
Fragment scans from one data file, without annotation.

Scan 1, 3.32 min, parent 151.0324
93.0573[50],118.0525[18],119.0604[10],151.0324[999]
